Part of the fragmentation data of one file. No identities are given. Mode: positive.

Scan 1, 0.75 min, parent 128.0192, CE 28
70.0654 175
83.0606 999
111.0917 457
118.0347 288

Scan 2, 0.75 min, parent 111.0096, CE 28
68.9824 262
70.9800 41
82.0140 182
86.9929 593
87.9935 84
88.9904 88
100.0244 664
101.0250 85
102.0219 94
105.0033 999
106.0039 137
107.0008 153

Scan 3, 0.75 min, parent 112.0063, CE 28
69.9832 175
70.9800 210
84.0117 142
87.9935 356
88.9904 467
101.0251 427
102.0220 604
105.0032 137
106.0040 749
107.0008 999

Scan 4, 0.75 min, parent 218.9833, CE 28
141.0003 85
190.9884 112
200.9724 146
218.9832 999

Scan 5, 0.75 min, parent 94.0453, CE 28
71.0294 999
71.5298 123
72.0281 149
80.0346 206

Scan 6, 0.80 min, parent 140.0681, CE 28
74.0967 544
113.9636 165
116.9658 516
140.0679 999

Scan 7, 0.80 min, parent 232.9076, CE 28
164.9202 999

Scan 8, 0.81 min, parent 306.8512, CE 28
164.9202 999
306.8509 430

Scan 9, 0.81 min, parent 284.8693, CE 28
164.9202 999

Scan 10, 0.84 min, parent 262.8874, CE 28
142.9383 466
164.9202 999
261.1306 87

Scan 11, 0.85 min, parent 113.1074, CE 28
72.9373 305
86.0601 168
90.9478 179
96.0807 179
113.1072 999

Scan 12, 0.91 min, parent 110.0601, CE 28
82.0653 68
105.0033 62
110.0600 999

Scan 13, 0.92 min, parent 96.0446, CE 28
68.0498 38
96.0444 999

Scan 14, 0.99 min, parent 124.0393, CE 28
124.0392 999

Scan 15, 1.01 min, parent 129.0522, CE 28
97.0078 999
111.0916 919

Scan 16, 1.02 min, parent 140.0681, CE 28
74.0968 451
113.9637 336
116.9656 314
140.0681 999

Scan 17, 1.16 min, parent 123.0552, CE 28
83.0606 127
116.9660 243
123.0551 999

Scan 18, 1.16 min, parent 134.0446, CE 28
88.0394 999
116.0703 206

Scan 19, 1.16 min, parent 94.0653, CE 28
67.0545 49
94.0652 999

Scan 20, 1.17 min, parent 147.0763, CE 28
147.0759 999

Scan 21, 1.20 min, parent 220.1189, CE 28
141.0001 159
220.1188 999

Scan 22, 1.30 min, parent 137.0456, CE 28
136.0216 90
137.0456 999

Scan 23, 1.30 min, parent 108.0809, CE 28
67.0546 58
108.0808 999

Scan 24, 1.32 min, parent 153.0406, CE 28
110.0348 167
130.9816 561
153.0405 999

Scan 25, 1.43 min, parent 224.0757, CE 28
116.9661 407
139.9819 350
142.9814 200
156.9973 999
159.0130 196
197.0283 348
199.0440 784
201.0595 329

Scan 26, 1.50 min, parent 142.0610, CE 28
57.0451 346
113.9637 211
142.0609 999

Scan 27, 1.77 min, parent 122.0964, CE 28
116.9661 236
122.0963 999

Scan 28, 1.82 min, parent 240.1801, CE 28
195.1225 999

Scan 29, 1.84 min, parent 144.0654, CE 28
84.0445 999
144.0651 185

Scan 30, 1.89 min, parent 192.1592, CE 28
58.0655 999
192.1590 384

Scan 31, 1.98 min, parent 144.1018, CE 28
98.0601 552
126.0912 999
144.1018 341

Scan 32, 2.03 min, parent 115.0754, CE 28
69.0702 999
70.0654 758
72.9374 385

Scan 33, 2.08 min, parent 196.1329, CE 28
178.1221 170
179.0922 167
196.1328 999

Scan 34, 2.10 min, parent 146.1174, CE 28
86.0965 999

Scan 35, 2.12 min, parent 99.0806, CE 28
56.0499 354
57.0451 425
59.0608 464
72.0447 454
79.0545 729
81.0449 534
81.0701 649
82.0654 413
87.0042 999
88.0043 694
99.0806 644

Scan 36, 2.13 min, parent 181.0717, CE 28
124.0503 209
181.0716 999

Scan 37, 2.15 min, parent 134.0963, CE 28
134.0962 999

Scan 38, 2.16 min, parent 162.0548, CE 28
87.0442 15
116.9662 25
137.9870 13
139.9818 102
162.0546 999

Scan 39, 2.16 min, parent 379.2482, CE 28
89.0598 999
133.0856 648
362.2210 627
362.7234 283

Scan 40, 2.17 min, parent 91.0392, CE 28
72.0446 226
74.0603 197
87.0042 393
91.0391 999

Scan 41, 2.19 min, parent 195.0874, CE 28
138.0659 228
195.0872 999

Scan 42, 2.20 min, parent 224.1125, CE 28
224.1280 999

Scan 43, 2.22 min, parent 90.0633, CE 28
61.0287 999

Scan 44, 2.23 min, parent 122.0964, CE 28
82.0528 133
95.0603 156
116.9660 372
122.0963 999

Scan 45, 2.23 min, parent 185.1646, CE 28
58.0655 760
73.0651 246
185.1646 999

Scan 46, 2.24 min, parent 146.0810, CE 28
87.0441 999

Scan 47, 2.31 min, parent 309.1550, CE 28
70.0654 183
184.1076 539
195.1124 125
309.1549 999

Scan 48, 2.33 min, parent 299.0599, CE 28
158.9765 999
187.0078 954
200.9868 383
229.0182 738

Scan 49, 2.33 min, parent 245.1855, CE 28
86.0966 999

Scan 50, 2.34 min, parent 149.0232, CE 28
121.0283 192
149.0231 999

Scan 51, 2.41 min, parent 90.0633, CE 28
61.0287 999

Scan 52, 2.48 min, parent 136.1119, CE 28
136.0215 301
136.1118 999

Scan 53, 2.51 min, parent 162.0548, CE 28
139.9818 26
162.0547 999

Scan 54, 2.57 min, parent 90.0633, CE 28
61.0287 999

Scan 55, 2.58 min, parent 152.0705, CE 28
110.0601 999

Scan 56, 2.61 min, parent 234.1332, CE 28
104.0706 999
234.1328 189

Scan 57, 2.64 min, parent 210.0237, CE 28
116.9661 170
158.9765 999
187.0077 156

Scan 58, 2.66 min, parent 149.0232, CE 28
121.0282 159
149.0231 999

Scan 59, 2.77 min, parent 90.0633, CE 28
61.0287 999

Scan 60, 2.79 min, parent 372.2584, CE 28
327.2002 999
372.2579 583
